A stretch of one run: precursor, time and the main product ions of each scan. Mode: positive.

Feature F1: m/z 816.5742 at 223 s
(184.0736,13)
(665.2617,4)
(716.4904,1)
(780.5466,4)
(781.3251,2)
(798.5591,26)
(799.3356,1)
(816.5723,100)

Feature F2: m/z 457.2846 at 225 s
(59.0629,3)
(155.0328,5)
(173.0116,2)
(173.0427,9)
(181.0131,3)
(219.0746,7)
(256.9708,3)
(285.1491,3)
(285.1666,5)
(289.0917,4)
(289.1094,7)
(323.2256,41)
(337.2274,2)
(337.2426,14)
(341.2344,22)
(345.1635,10)
(345.1989,4)
(355.2519,7)
(359.2506,4)
(397.2489,2)
(397.2697,17)
(397.2942,42)
(397.3312,2)
(401.2231,34)
(415.2590,5)
(415.2995,17)
(422.2574,3)
(457.2852,100)

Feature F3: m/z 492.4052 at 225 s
(60.0844,6)
(102.1280,100)
(113.0957,6)
(251.0504,11)
(307.1074,18)
(363.1715,32)
(419.2253,14)
(419.2453,19)
(475.2974,48)
(492.4019,44)

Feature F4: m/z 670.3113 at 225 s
(541.1535,11)
(597.2195,33)
(653.2796,100)
(653.3641,10)
(670.3076,22)

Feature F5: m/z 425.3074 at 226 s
(166.0492,1)
(173.0441,2)
(233.1604,2)
(277.0295,5)
(313.1774,3)
(315.2288,3)
(341.2468,14)
(351.2437,1)
(365.3242,34)
(397.3048,3)
(407.3517,2)
(407.3851,2)
(408.3392,6)
(425.3070,100)

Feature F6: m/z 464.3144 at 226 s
(74.0984,9)
(181.0257,13)
(423.3262,79)
(429.3852,4)
(441.3404,6)
(447.2849,100)
(447.3535,13)
(464.3206,21)

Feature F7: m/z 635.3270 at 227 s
(149.0292,3)
(219.1723,3)
(223.0489,4)
(241.2023,1)
(279.1199,2)
(305.0289,1)
(335.1726,1)
(361.0918,4)
(369.3614,2)
(370.3571,4)
(411.0753,3)
(411.2112,2)
(417.1828,2)
(467.1169,4)
(519.1030,2)
(523.2065,17)
(523.2281,3)
(579.2429,1)
(579.2657,18)
(594.1414,2)
(618.4489,3)
(635.3271,100)

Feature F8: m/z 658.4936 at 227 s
(133.0637,3)
(177.0904,27)
(369.3494,3)
(459.2592,3)
(656.3983,2)
(658.4867,100)

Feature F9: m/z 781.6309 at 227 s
(184.0701,5)
(381.2977,100)
(423.3222,4)

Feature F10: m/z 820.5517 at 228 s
(184.0732,15)
(429.2469,4)
(430.2495,5)
(637.4998,3)
(743.4379,3)
(761.4924,7)
(767.5480,5)
(784.5745,3)
(802.5406,57)
(803.4221,3)
(820.5518,100)

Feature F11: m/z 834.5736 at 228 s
(576.2686,10)
(632.3340,9)
(660.4007,6)
(688.3926,9)
(761.4856,15)
(817.5474,100)
(834.5706,33)

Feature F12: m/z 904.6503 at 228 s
(88.1124,5)
(184.0730,5)
(185.0768,1)
(369.3519,2)
(559.3729,2)
(662.4529,1)
(721.4933,4)
(721.5236,1)
(817.5168,2)
(817.5926,2)
(845.4883,3)
(845.5007,3)
(845.5691,2)
(850.5813,1)
(868.6224,2)
(872.5567,2)
(872.6069,3)
(886.5502,2)
(886.5967,4)
(886.6363,3)
(904.6448,100)

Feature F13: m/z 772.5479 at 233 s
(184.0728,24)
(754.5337,100)
(772.5468,72)

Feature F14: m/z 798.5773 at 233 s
(149.0231,8)
(184.0728,21)
(391.2834,39)
(780.5516,100)

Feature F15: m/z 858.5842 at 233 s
(184.0723,10)
(822.5596,5)
(840.5689,22)
(858.5806,100)

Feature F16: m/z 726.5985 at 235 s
(113.1334,4)
(149.0237,42)
(167.0338,19)
(184.0753,5)
(261.1529,11)
(279.1574,16)
(279.1809,4)
(336.2618,7)
(391.2846,100)
(673.4882,6)

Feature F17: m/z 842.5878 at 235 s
(184.0738,19)
(806.5665,43)
(824.5764,70)
(842.5875,100)

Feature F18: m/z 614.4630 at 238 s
(133.0628,2)
(177.0910,32)
(319.2056,2)
(369.3515,4)
(383.3339,6)
(415.2330,7)
(500.3152,2)
(502.3402,2)
(554.2702,2)
(597.4230,3)
(614.4609,100)

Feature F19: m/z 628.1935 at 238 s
(223.0628,21)
(267.0000,12)
(281.0502,14)
(285.0103,5)
(297.0807,7)
(341.0193,12)
(355.0689,86)
(371.1008,100)
(429.0895,15)
(445.1190,26)
(593.1591,7)
(611.1694,6)
(628.1942,64)

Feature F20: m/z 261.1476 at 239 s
(98.9758,100)
(99.9798,21)
(116.9818,6)
(117.9887,8)
(139.9942,4)
(141.0060,13)
(141.0495,11)
(158.9965,18)
(159.0092,4)
(159.0384,12)
(160.0011,22)
(178.0432,11)
(180.9818,10)
(200.0168,6)
(200.0672,5)
(201.0220,18)

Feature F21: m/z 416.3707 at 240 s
(119.0848,2)
(124.9991,3)
(129.0576,5)
(132.1019,16)
(177.1228,2)
(184.0719,7)
(199.0690,3)
(255.1993,3)
(258.1837,3)
(299.1609,15)
(304.0775,3)
(311.2961,29)
(315.2580,2)
(329.2616,3)
(373.2791,6)
(374.2948,10)
(380.3629,4)
(381.3156,7)
(381.3497,9)
(398.2998,3)
(399.2523,41)
(399.2962,2)
(399.3308,21)
(399.3709,3)
(416.3721,100)

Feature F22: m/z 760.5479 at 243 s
(184.0728,27)
(742.5370,100)
(760.5457,86)

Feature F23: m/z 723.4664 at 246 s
(203.1421,2)
(219.1724,44)
(399.2916,3)
(663.3560,2)
(705.5042,8)
(706.4376,22)
(723.4578,100)

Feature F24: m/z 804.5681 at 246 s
(184.0726,15)
(413.2662,92)
(414.2686,100)
(414.3672,4)
(772.5441,9)
(786.5747,5)

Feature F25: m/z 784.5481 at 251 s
(184.0733,22)
(367.3358,4)
(383.3304,4)
(393.2963,13)
(394.3018,12)
(413.2660,6)
(414.2686,5)
(766.5365,88)
(784.5578,100)

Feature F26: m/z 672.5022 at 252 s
(59.0658,1)
(133.0645,3)
(133.0900,1)
(157.1001,1)
(177.0897,17)
(184.0725,3)
(269.1053,1)
(281.0555,1)
(287.1142,1)
(313.1628,1)
(339.1876,1)
(369.3531,14)
(383.3341,2)
(459.2616,2)
(459.2810,1)
(467.3623,1)
(479.3628,1)
(493.3868,2)
(547.0152,2)
(552.2762,1)
(595.1262,1)
(637.4631,1)
(655.4648,4)
(672.5019,100)

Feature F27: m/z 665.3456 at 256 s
(115.1044,2)
(119.0844,12)
(133.0654,6)
(184.0725,3)
(208.1229,2)
(231.2166,2)
(235.1467,6)
(237.1638,15)
(251.1492,3)
(279.1137,4)
(279.1304,2)
(369.2147,2)
(369.3470,3)
(383.3270,3)
(397.1965,1)
(411.1836,17)
(429.1885,1)
(429.2019,8)
(452.7808,2)
(489.3733,2)
(521.4117,2)
(531.2613,2)
(545.2457,4)
(545.2689,12)
(605.4131,13)
(605.4391,3)
(607.4617,10)
(612.4565,5)
(612.4753,8)
(612.4958,2)
(630.4813,3)
(647.4975,6)
(648.4337,5)
(648.4667,6)
(656.5133,5)
(665.3489,100)

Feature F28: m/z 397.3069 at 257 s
(57.0719,2)
(59.0633,2)
(83.0886,2)
(101.0619,1)
(109.0988,5)
(119.0864,2)
(149.0229,14)
(149.0360,2)
(150.0263,4)
(150.0317,3)
(151.1474,7)
(155.0327,12)
(155.0837,3)
(159.1205,3)
(173.0431,14)
(245.1548,6)
(256.9637,4)
(262.1600,6)
(267.1742,9)
(271.1602,1)
(271.1800,2)
(285.1703,13)
(303.1807,2)
(323.2389,1)
(341.2484,4)
(379.2873,7)
(380.2174,14)
(397.3094,100)

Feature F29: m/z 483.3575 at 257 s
(59.0627,19)
(133.0914,3)
(134.0938,2)
(151.1452,1)
(161.0562,2)
(214.9906,4)
(245.1559,3)
(283.1778,5)
(284.1783,2)
(285.1889,8)
(313.1851,9)
(341.2496,5)
(369.2447,22)
(423.3228,7)
(425.3033,29)
(425.3230,6)
(465.3352,2)
(465.3611,3)
(466.3313,2)
(483.3549,100)

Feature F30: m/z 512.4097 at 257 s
(88.1134,33)
(245.1556,8)
(285.1853,8)
(313.1797,5)
(327.1979,7)
(341.2546,12)
(351.2566,10)
(368.2381,6)
(369.2448,34)
(411.2847,6)
(425.3074,78)
(477.3601,4)
(512.4117,100)

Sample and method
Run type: pooled QC
Method: reversed phase LC-QTOF
Study: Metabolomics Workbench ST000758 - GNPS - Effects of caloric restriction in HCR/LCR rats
